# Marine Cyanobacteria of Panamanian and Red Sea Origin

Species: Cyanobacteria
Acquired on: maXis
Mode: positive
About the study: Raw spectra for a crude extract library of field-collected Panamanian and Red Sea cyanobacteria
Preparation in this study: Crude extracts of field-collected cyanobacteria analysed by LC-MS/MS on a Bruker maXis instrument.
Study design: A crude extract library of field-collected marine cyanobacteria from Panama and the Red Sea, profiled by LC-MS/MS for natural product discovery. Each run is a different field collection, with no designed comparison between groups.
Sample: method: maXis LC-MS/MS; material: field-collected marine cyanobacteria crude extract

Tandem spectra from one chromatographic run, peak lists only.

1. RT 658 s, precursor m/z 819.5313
{"peak_list": [[112.052, 7], [122.095, 7], [125.000, 15], [146.115, 10], [184.073, 100], [185.077, 8], [259.101, 8], [269.087, 7], [270.155, 8], [277.107, 8], [305.107, 15], [308.149, 12], [323.112, 15], [329.217, 10], [346.167, 10], [364.160, 10], [406.172, 9], [476.226, 8], [532.292, 11], [569.818, 7], [587.354, 7], [605.378, 11], [606.395, 7], [644.412, 13], [647.375, 23], [648.388, 11], [649.954, 8], [704.423, 7], [756.534, 8], [757.549, 8], [759.501, 15], [760.519, 7], [815.613, 8], [816.557, 78], [817.564, 36], [819.522, 66]]}

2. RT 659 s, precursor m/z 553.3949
{"peak_list": [[161.120, 5], [203.100, 5], [270.289, 5], [271.153, 4], [350.267, 5], [397.287, 5], [550.629, 10], [551.370, 13], [551.503, 7], [551.620, 6], [553.389, 100]]}

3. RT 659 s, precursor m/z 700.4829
{"peak_list": [[122.097, 4], [219.103, 5], [224.105, 4], [228.140, 7], [246.145, 7], [255.152, 3], [256.132, 8], [261.109, 3], [265.107, 4], [267.086, 4], [274.143, 19], [275.150, 6], [284.124, 4], [292.151, 6], [302.136, 9], [317.168, 3], [318.172, 5], [320.150, 31], [321.153, 5], [346.158, 3], [416.203, 6], [419.890, 3], [472.276, 4], [509.357, 3], [528.328, 14], [529.337, 7], [573.388, 3], [584.395, 4], [588.359, 5], [589.354, 3], [640.456, 13], [642.456, 5], [645.428, 4], [697.513, 4], [698.507, 4], [700.476, 100]]}

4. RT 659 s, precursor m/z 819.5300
{"peak_list": [[184.073, 95], [185.079, 6], [186.083, 8], [259.089, 8], [318.173, 6], [320.165, 6], [323.111, 6], [359.265, 7], [363.107, 7], [367.132, 10], [420.233, 9], [434.233, 8], [476.225, 9], [480.184, 7], [533.004, 7], [533.294, 6], [535.247, 6], [565.385, 6], [587.357, 11], [593.298, 7], [644.416, 11], [645.405, 18], [647.375, 22], [648.382, 15], [699.483, 18], [705.423, 7], [756.539, 11], [757.546, 9], [758.554, 8], [759.505, 19], [760.510, 8], [761.521, 12], [815.539, 6], [816.559, 100], [817.564, 49], [819.521, 89]]}

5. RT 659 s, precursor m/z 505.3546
{"peak_list": [[281.100, 12], [282.104, 4], [336.029, 7], [393.224, 10], [394.229, 7], [448.480, 7], [467.794, 7], [485.806, 5], [502.401, 10], [503.385, 7], [503.806, 15], [505.347, 100]]}

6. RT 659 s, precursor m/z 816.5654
{"peak_list": [[171.115, 8], [184.074, 23], [259.096, 8], [305.106, 8], [323.117, 12], [422.271, 5], [532.292, 10], [535.240, 6], [537.254, 9], [538.252, 7], [544.127, 6], [574.300, 8], [587.356, 10], [588.374, 9], [592.308, 6], [605.404, 6], [644.410, 11], [645.419, 8], [647.379, 16], [648.386, 7], [648.396, 9], [649.128, 5], [699.470, 6], [701.519, 7], [704.440, 10], [708.402, 6], [756.534, 16], [757.539, 15], [758.525, 6], [759.498, 7], [760.507, 7], [813.543, 9], [814.541, 26], [814.649, 6], [815.049, 6], [816.559, 100]]}

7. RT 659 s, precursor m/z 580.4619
{"peak_list": [[107.050, 8], [133.066, 17], [161.060, 33], [163.112, 9], [179.070, 19], [189.055, 10], [190.123, 21], [192.140, 14], [197.081, 14], [207.064, 49], [208.071, 15], [216.102, 10], [218.116, 7], [225.076, 100], [226.081, 7], [234.108, 12], [236.130, 15], [237.129, 8], [239.111, 8], [244.092, 11], [262.109, 20], [264.122, 80], [265.130, 12], [280.117, 13], [281.138, 57], [282.135, 28], [283.139, 10], [299.149, 33], [337.199, 27], [338.194, 24], [339.203, 9], [355.217, 10], [397.234, 7], [411.275, 31], [448.307, 14], [523.403, 12]]}

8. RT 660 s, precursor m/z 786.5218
{"peak_list": [[226.160, 1], [254.154, 3], [255.136, 1], [272.164, 3], [282.150, 3], [283.152, 1], [284.164, 1], [300.161, 11], [301.162, 2], [310.145, 2], [318.171, 8], [319.170, 2], [328.155, 5], [329.159, 1], [346.166, 24], [347.169, 5], [348.169, 1], [364.175, 3], [365.176, 1], [442.222, 1], [502.239, 1], [554.344, 3], [555.346, 1], [610.403, 1], [614.367, 6], [615.371, 2], [666.471, 3], [667.473, 2], [670.430, 2], [674.384, 3], [675.391, 2], [705.544, 1], [726.492, 15], [727.499, 6], [728.507, 2], [786.515, 100]]}

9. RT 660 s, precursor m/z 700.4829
{"peak_list": [[137.060, 1], [165.054, 2], [228.140, 2], [229.128, 1], [246.147, 4], [256.133, 7], [258.148, 1], [261.108, 3], [265.105, 2], [267.086, 1], [274.142, 9], [275.142, 2], [284.128, 2], [292.154, 3], [300.156, 1], [302.139, 7], [303.142, 2], [320.149, 20], [321.152, 5], [322.150, 1], [346.163, 1], [416.203, 4], [417.206, 1], [445.252, 1], [472.268, 2], [476.224, 2], [528.329, 12], [529.332, 4], [584.392, 3], [588.353, 7], [589.356, 2], [640.453, 12], [641.459, 8], [697.509, 1], [698.519, 1], [700.475, 100]]}

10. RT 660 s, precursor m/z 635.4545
{"peak_list": [[234.199, 2], [244.090, 2], [267.102, 1], [279.049, 3], [281.067, 1], [365.208, 1], [391.168, 2], [393.182, 4], [409.184, 7], [410.189, 2], [411.156, 1], [411.204, 3], [412.196, 2], [459.319, 2], [460.295, 2], [477.311, 1], [488.284, 2], [503.301, 1], [505.312, 2], [521.307, 7], [522.310, 5], [522.388, 2], [523.324, 14], [524.321, 7], [525.312, 1], [526.346, 1], [631.753, 2], [632.390, 2], [632.438, 2], [633.434, 47], [633.566, 2], [635.447, 100]]}

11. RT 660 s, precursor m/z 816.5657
{"peak_list": [[184.075, 42], [249.105, 7], [259.092, 10], [261.070, 7], [261.107, 10], [287.085, 6], [305.114, 6], [313.303, 7], [323.110, 10], [324.116, 7], [362.162, 8], [535.247, 15], [537.250, 12], [587.358, 13], [588.366, 10], [602.435, 8], [605.399, 6], [644.407, 9], [645.418, 7], [647.370, 31], [649.389, 9], [699.479, 10], [701.409, 6], [702.421, 6], [704.428, 10], [708.391, 6], [737.509, 6], [756.468, 7], [756.530, 19], [757.542, 19], [759.496, 9], [760.510, 8], [761.504, 7], [813.550, 9], [814.546, 23], [816.558, 100]]}

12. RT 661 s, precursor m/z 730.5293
{"peak_list": [[184.072, 9], [187.072, 8], [207.103, 9], [233.085, 14], [235.104, 17], [236.096, 9], [251.089, 12], [261.077, 11], [279.087, 24], [280.093, 8], [297.097, 18], [409.232, 8], [431.213, 7], [449.212, 35], [450.218, 7], [492.328, 11], [506.272, 13], [521.323, 12], [561.344, 81], [562.345, 30], [589.552, 21], [590.557, 10], [592.535, 8], [603.350, 7], [604.451, 12], [618.399, 24], [619.407, 18], [621.361, 24], [622.361, 12], [651.488, 10], [673.462, 35], [674.469, 16], [726.545, 7], [727.495, 9], [728.510, 20], [730.519, 100]]}

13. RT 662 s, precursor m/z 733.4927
{"peak_list": [[184.075, 2], [189.089, 4], [207.105, 2], [233.080, 2], [234.087, 3], [235.097, 2], [251.096, 2], [261.077, 4], [279.088, 11], [280.089, 3], [297.095, 3], [298.097, 2], [320.148, 2], [323.118, 2], [337.089, 3], [417.298, 2], [449.213, 16], [450.218, 5], [509.236, 3], [561.341, 29], [562.343, 10], [563.343, 3], [589.555, 3], [603.343, 3], [604.450, 4], [605.458, 3], [618.391, 3], [619.392, 2], [621.361, 8], [622.367, 5], [673.463, 15], [674.470, 6], [675.484, 3], [730.521, 10], [731.525, 9], [733.486, 100]]}

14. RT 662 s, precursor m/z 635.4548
{"peak_list": [[297.058, 4], [316.373, 2], [331.140, 2], [351.952, 2], [377.201, 2], [391.177, 3], [393.195, 3], [409.185, 12], [410.195, 3], [411.193, 5], [504.292, 2], [505.314, 5], [520.319, 2], [521.310, 15], [522.308, 3], [523.326, 13], [524.321, 4], [589.479, 1], [614.918, 2], [631.479, 2], [632.447, 6], [633.434, 65], [633.544, 2], [635.449, 100]]}

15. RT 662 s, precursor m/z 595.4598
{"peak_list": [[150.094, 4], [163.118, 3], [165.124, 5], [190.120, 3], [218.116, 5], [220.096, 5], [223.059, 7], [225.041, 6], [225.080, 3], [236.130, 5], [255.162, 3], [264.121, 12], [281.053, 4], [282.052, 3], [282.132, 3], [298.089, 3], [299.095, 3], [299.147, 5], [304.116, 3], [313.200, 12], [314.196, 5], [338.198, 7], [340.358, 3], [350.126, 9], [355.082, 3], [361.185, 6], [406.183, 4], [407.187, 4], [462.247, 7], [488.297, 6], [518.323, 7], [519.322, 3], [592.388, 15], [592.449, 4], [593.397, 6], [595.455, 100]]}

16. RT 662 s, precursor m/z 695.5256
{"peak_list": [[165.057, 7], [183.065, 5], [200.148, 6], [219.138, 6], [228.139, 27], [229.120, 11], [230.149, 6], [246.149, 22], [256.133, 48], [261.105, 5], [274.144, 45], [284.129, 10], [292.155, 19], [302.139, 35], [317.173, 7], [320.150, 100], [321.155, 7], [322.126, 5], [338.158, 5], [376.211, 13], [394.220, 16], [416.203, 20], [445.255, 9], [472.273, 6], [506.346, 21], [507.350, 8], [528.331, 58], [584.390, 7], [585.386, 7], [588.350, 30], [619.473, 6], [640.457, 59], [691.448, 5], [692.457, 11], [692.519, 10], [693.467, 7]]}

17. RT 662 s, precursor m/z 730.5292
{"peak_list": [[184.075, 10], [189.089, 16], [205.085, 10], [207.105, 14], [215.069, 11], [233.078, 9], [251.090, 9], [272.166, 10], [279.087, 56], [280.090, 11], [297.096, 23], [337.091, 14], [374.118, 9], [409.216, 15], [417.292, 13], [449.213, 49], [450.220, 9], [491.220, 8], [506.273, 10], [520.324, 10], [561.338, 100], [562.341, 29], [589.557, 15], [590.549, 11], [603.343, 8], [604.467, 9], [618.398, 12], [619.399, 8], [621.358, 49], [622.355, 13], [651.484, 10], [673.461, 45], [674.466, 24], [675.459, 12], [728.506, 21], [730.522, 70]]}

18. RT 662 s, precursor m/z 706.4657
{"peak_list": [[201.089, 14], [205.084, 9], [207.092, 10], [219.104, 23], [220.108, 11], [233.081, 15], [237.113, 14], [246.148, 14], [247.095, 8], [256.131, 15], [258.150, 12], [261.082, 18], [265.108, 16], [266.105, 9], [274.151, 10], [279.084, 19], [297.095, 12], [302.147, 10], [320.146, 8], [322.164, 14], [325.127, 8], [336.143, 9], [418.209, 12], [473.289, 10], [530.333, 13], [531.337, 12], [533.307, 18], [590.358, 9], [642.468, 18], [643.468, 12], [645.432, 8], [646.433, 8], [702.482, 100], [703.483, 44], [704.486, 15], [706.463, 65]]}

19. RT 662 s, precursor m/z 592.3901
{"peak_list": [[207.039, 24], [236.127, 32], [244.107, 31], [248.054, 39], [262.108, 46], [294.065, 23], [297.083, 57], [299.065, 70], [304.116, 41], [310.313, 21], [313.020, 24], [313.202, 70], [323.290, 34], [355.069, 36], [356.085, 27], [406.185, 44], [462.252, 49], [477.903, 31], [588.418, 31], [589.442, 100], [589.505, 43], [590.439, 55], [592.382, 69]]}

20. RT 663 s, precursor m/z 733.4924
{"peak_list": [[205.083, 2], [207.100, 3], [233.085, 2], [236.100, 2], [253.077, 2], [261.080, 3], [279.087, 13], [297.099, 2], [408.192, 2], [417.292, 3], [431.214, 2], [449.216, 12], [449.285, 2], [450.222, 2], [491.226, 2], [492.331, 2], [509.250, 2], [520.368, 2], [544.331, 2], [561.340, 29], [562.346, 10], [563.342, 2], [589.553, 2], [604.361, 2], [604.456, 2], [605.451, 3], [606.460, 2], [621.357, 10], [622.367, 3], [673.465, 13], [674.460, 4], [675.474, 4], [676.514, 2], [730.519, 2], [730.570, 2], [733.488, 100]]}

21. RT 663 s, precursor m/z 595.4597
{"peak_list": [[100.110, 2], [163.111, 3], [175.080, 3], [192.137, 2], [225.044, 2], [225.082, 3], [255.274, 2], [277.143, 3], [280.126, 2], [282.139, 2], [285.007, 2], [294.047, 2], [297.076, 3], [299.062, 4], [299.198, 2], [301.063, 2], [310.315, 3], [313.198, 9], [314.196, 2], [324.291, 2], [336.187, 2], [338.197, 2], [355.072, 2], [376.174, 2], [403.496, 3], [448.294, 2], [463.255, 2], [488.301, 2], [592.386, 3], [593.393, 4], [593.433, 4], [595.454, 100]]}

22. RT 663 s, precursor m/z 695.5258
{"peak_list": [[150.091, 6], [201.126, 13], [216.098, 6], [228.140, 20], [229.121, 7], [246.149, 18], [256.133, 61], [257.137, 7], [274.145, 59], [275.147, 9], [284.128, 9], [292.154, 25], [293.162, 5], [302.138, 30], [304.116, 6], [317.172, 9], [320.150, 100], [321.151, 9], [394.221, 12], [416.206, 25], [445.253, 14], [501.316, 6], [506.346, 26], [507.346, 17], [528.329, 80], [529.330, 8], [584.391, 7], [588.351, 40], [618.474, 9], [640.455, 84], [641.452, 7], [678.492, 7], [691.507, 8], [692.446, 13], [692.520, 7], [693.469, 9]]}

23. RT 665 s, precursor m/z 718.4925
{"peak_list": [[173.056, 7], [182.080, 12], [184.074, 8], [218.120, 8], [228.089, 17], [241.104, 8], [254.106, 13], [259.152, 8], [283.097, 10], [300.108, 10], [348.153, 8], [353.314, 7], [366.223, 9], [391.287, 9], [393.184, 8], [422.257, 10], [476.217, 8], [494.232, 10], [500.347, 11], [506.342, 10], [507.335, 9], [519.362, 9], [520.370, 13], [533.358, 8], [546.338, 47], [547.336, 7], [549.474, 7], [606.362, 11], [607.347, 12], [608.361, 8], [658.467, 32], [659.471, 10], [716.452, 35], [716.489, 17], [716.571, 9], [718.485, 100]]}

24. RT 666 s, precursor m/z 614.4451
{"peak_list": [[149.059, 1], [179.032, 1], [193.044, 1], [219.220, 1], [222.044, 1], [239.051, 1], [239.093, 1], [277.128, 1], [316.115, 2], [334.134, 1], [335.227, 1], [343.220, 1], [369.181, 1], [372.180, 3], [390.189, 13], [391.197, 2], [392.196, 1], [428.238, 2], [429.245, 1], [446.252, 2], [447.253, 1], [454.527, 1], [477.310, 1], [502.314, 22], [503.317, 8], [504.317, 2], [505.316, 1], [558.375, 2], [559.371, 1], [611.475, 1], [612.476, 1], [614.440, 100]]}

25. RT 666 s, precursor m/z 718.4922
{"peak_list": [[135.049, 8], [182.079, 10], [184.077, 13], [222.157, 7], [254.107, 10], [274.161, 7], [300.110, 7], [334.196, 7], [348.146, 13], [366.238, 10], [390.231, 7], [412.233, 9], [424.345, 6], [427.231, 6], [434.216, 9], [446.321, 6], [495.218, 9], [502.346, 18], [506.344, 20], [519.367, 13], [524.375, 10], [546.332, 16], [547.339, 6], [551.494, 8], [575.533, 9], [606.362, 12], [607.344, 12], [637.396, 7], [658.470, 23], [659.477, 15], [660.475, 6], [697.433, 7], [715.498, 6], [716.446, 13], [716.488, 7], [718.485, 100]]}

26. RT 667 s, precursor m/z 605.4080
{"peak_list": [[105.072, 4], [146.060, 5], [150.084, 5], [176.144, 7], [177.123, 4], [178.094, 4], [179.070, 3], [204.140, 26], [207.063, 14], [220.131, 4], [221.121, 4], [225.073, 9], [248.124, 5], [276.122, 14], [294.127, 7], [321.126, 7], [338.238, 5], [350.194, 27], [378.190, 5], [379.194, 4], [407.287, 5], [433.256, 7], [434.257, 5], [435.259, 4], [456.334, 7], [457.345, 3], [462.320, 4], [463.316, 5], [464.299, 4], [490.315, 5], [493.275, 4], [519.368, 14], [545.378, 7], [602.441, 29], [603.456, 100], [605.404, 57]]}

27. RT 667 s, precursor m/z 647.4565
{"peak_list": [[293.063, 1], [311.071, 1], [405.188, 2], [406.191, 1], [423.199, 14], [424.201, 4], [517.313, 2], [518.314, 1], [535.325, 25], [536.328, 8], [537.328, 1], [538.332, 1], [645.491, 1], [647.451, 100]]}

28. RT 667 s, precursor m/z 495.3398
{"peak_list": [[67.041, 8], [107.069, 7], [109.063, 18], [110.068, 6], [135.044, 6], [137.060, 7], [153.056, 15], [181.049, 100], [182.051, 14], [199.060, 42], [200.065, 11], [235.058, 7], [242.105, 7], [253.073, 5], [254.086, 11], [255.122, 49], [256.133, 9], [311.179, 15], [318.791, 9], [367.248, 5], [383.220, 8], [384.216, 8], [489.802, 5], [493.230, 7], [495.344, 81]]}

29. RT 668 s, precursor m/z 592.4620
{"peak_list": [[61.927, 4], [105.077, 4], [121.065, 11], [135.078, 7], [147.116, 9], [148.124, 7], [150.089, 13], [157.102, 4], [174.126, 5], [175.114, 4], [177.129, 7], [178.127, 5], [187.114, 3], [202.122, 30], [203.126, 4], [204.138, 39], [205.141, 6], [211.102, 4], [220.132, 8], [221.133, 5], [239.091, 3], [248.125, 9], [250.140, 4], [276.122, 100], [277.125, 13], [278.127, 5], [294.133, 54], [295.135, 9], [338.118, 4], [350.196, 33], [351.198, 18], [352.206, 4], [406.246, 5], [589.426, 4], [590.427, 5], [590.728, 5]]}

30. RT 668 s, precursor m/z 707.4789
{"peak_list": [[189.093, 16], [205.086, 9], [207.102, 9], [219.106, 8], [233.080, 14], [235.094, 11], [251.095, 9], [261.069, 11], [265.099, 7], [279.089, 22], [280.091, 14], [290.202, 7], [297.100, 37], [336.139, 10], [360.209, 8], [370.264, 8], [383.203, 10], [499.288, 7], [512.352, 12], [539.358, 10], [593.330, 16], [595.346, 12], [646.461, 13], [647.092, 8], [647.472, 7], [663.407, 7], [664.412, 11], [669.297, 7], [669.433, 9], [669.992, 7], [670.434, 20], [671.432, 10], [703.507, 16], [704.504, 11], [705.455, 99], [707.474, 100]]}

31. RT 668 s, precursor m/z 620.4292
{"peak_list": [[135.081, 14], [153.055, 12], [161.059, 13], [163.074, 26], [174.141, 10], [175.080, 21], [181.049, 29], [181.086, 10], [191.068, 12], [207.067, 22], [209.081, 14], [226.982, 11], [235.060, 31], [239.094, 9], [253.071, 58], [259.174, 13], [271.078, 37], [292.197, 12], [335.144, 14], [339.104, 10], [377.154, 10], [383.204, 27], [392.195, 21], [399.948, 12], [447.278, 19], [451.233, 15], [504.317, 17], [505.328, 11], [507.287, 17], [508.296, 17], [509.302, 10], [559.397, 17], [616.441, 39], [617.449, 66], [618.437, 21], [620.421, 100]]}

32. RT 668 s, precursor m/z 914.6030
{"peak_list": [[259.167, 14], [305.766, 6], [322.166, 6], [358.195, 6], [362.192, 6], [374.200, 5], [380.180, 8], [403.144, 10], [444.207, 8], [489.287, 7], [519.363, 6], [579.273, 5], [589.245, 6], [614.442, 13], [615.431, 8], [621.268, 23], [622.260, 9], [630.329, 7], [639.278, 10], [647.451, 6], [669.438, 6], [742.456, 13], [743.474, 7], [750.430, 7], [786.565, 5], [794.543, 5], [794.587, 6], [806.495, 5], [854.581, 13], [855.591, 16], [856.587, 10], [910.654, 6], [911.627, 6], [912.615, 9], [912.672, 9], [914.600, 100]]}

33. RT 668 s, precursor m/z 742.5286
{"peak_list": [[150.124, 7], [151.151, 8], [184.067, 10], [195.001, 10], [253.077, 6], [409.314, 9], [448.361, 6], [456.130, 5], [500.262, 8], [518.276, 11], [573.356, 7], [573.480, 12], [607.416, 6], [614.454, 9], [628.335, 10], [630.389, 19], [631.397, 10], [633.353, 18], [634.369, 6], [679.523, 13], [739.531, 11], [742.520, 100]]}

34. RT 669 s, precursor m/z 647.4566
{"peak_list": [[293.059, 1], [300.288, 1], [311.074, 2], [311.220, 1], [405.187, 3], [406.187, 1], [423.200, 7], [424.202, 2], [425.209, 1], [517.311, 3], [518.310, 1], [535.324, 20], [536.328, 5], [537.327, 2], [645.492, 1], [647.452, 100]]}

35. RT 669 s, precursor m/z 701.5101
{"peak_list": [[228.135, 2], [256.135, 4], [274.144, 5], [276.155, 2], [302.137, 4], [302.178, 2], [320.149, 9], [320.184, 2], [321.152, 3], [347.198, 2], [375.190, 5], [376.174, 4], [377.175, 2], [416.214, 2], [432.237, 2], [432.301, 2], [459.316, 16], [460.317, 6], [461.314, 2], [472.269, 2], [477.257, 3], [487.314, 3], [488.293, 2], [489.300, 3], [505.320, 3], [528.333, 4], [529.331, 3], [545.383, 2], [588.349, 3], [589.385, 7], [590.387, 6], [591.386, 2], [640.455, 5], [641.463, 3], [645.440, 2], [701.505, 100]]}

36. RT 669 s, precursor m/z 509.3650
{"peak_list": [[188.080, 4], [285.102, 4], [336.805, 5], [339.249, 4], [357.842, 4], [397.233, 8], [398.240, 5], [465.792, 4], [467.309, 4], [467.801, 4], [468.334, 4], [469.320, 8], [485.810, 3], [489.815, 4], [501.822, 3], [503.820, 5], [506.399, 3], [507.318, 8], [507.349, 3], [507.754, 4], [507.807, 3], [509.360, 100]]}

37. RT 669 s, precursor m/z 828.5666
{"peak_list": [[137.134, 5], [290.246, 5], [302.177, 4], [302.911, 5], [313.190, 5], [319.138, 4], [328.166, 5], [337.122, 4], [477.322, 3], [484.171, 5], [519.356, 4], [534.234, 3], [544.298, 7], [654.386, 5], [656.419, 12], [657.420, 4], [658.414, 4], [661.404, 3], [690.457, 4], [715.425, 5], [716.443, 12], [717.439, 10], [719.407, 3], [768.541, 14], [769.534, 4], [770.554, 5], [772.529, 3], [825.549, 11], [826.575, 4], [828.558, 100]]}

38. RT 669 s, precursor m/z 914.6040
{"peak_list": [[327.186, 4], [356.167, 4], [359.112, 4], [367.182, 4], [395.179, 4], [400.183, 7], [418.189, 8], [424.201, 5], [489.299, 5], [504.229, 5], [535.314, 4], [571.288, 4], [607.241, 4], [614.446, 9], [615.432, 6], [621.264, 6], [631.321, 4], [638.268, 4], [648.471, 4], [677.418, 4], [682.422, 5], [683.432, 5], [742.446, 11], [743.450, 6], [744.452, 5], [747.430, 4], [795.555, 4], [854.570, 9], [855.577, 11], [856.551, 4], [857.540, 5], [859.540, 4], [859.602, 5], [911.656, 12], [912.672, 4], [914.595, 100]]}

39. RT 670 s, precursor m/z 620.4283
{"peak_list": [[149.057, 6], [153.055, 6], [161.062, 14], [163.077, 9], [165.087, 6], [181.048, 8], [183.128, 6], [189.051, 6], [189.986, 6], [207.064, 10], [209.079, 8], [221.076, 11], [253.068, 29], [271.082, 16], [295.150, 5], [314.273, 7], [320.156, 5], [336.226, 6], [383.205, 10], [392.184, 8], [395.168, 16], [396.182, 10], [433.217, 8], [452.313, 6], [492.349, 9], [504.317, 5], [507.293, 38], [507.388, 5], [508.301, 9], [509.301, 5], [606.384, 6], [616.448, 19], [617.364, 5], [617.456, 23], [618.444, 7], [620.421, 100]]}

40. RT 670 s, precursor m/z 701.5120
{"peak_list": [[229.125, 2], [230.154, 2], [246.150, 3], [256.135, 9], [274.144, 12], [302.138, 8], [303.140, 4], [306.200, 2], [320.111, 2], [320.149, 14], [321.151, 3], [375.191, 3], [388.238, 2], [416.210, 2], [431.254, 7], [432.242, 3], [444.298, 2], [445.268, 2], [459.237, 2], [459.318, 19], [460.319, 8], [477.258, 4], [487.316, 6], [488.303, 4], [489.303, 2], [506.334, 2], [527.380, 2], [528.335, 4], [529.340, 2], [589.382, 12], [590.386, 5], [640.453, 6], [641.462, 3], [645.443, 3], [669.440, 2], [701.507, 100]]}
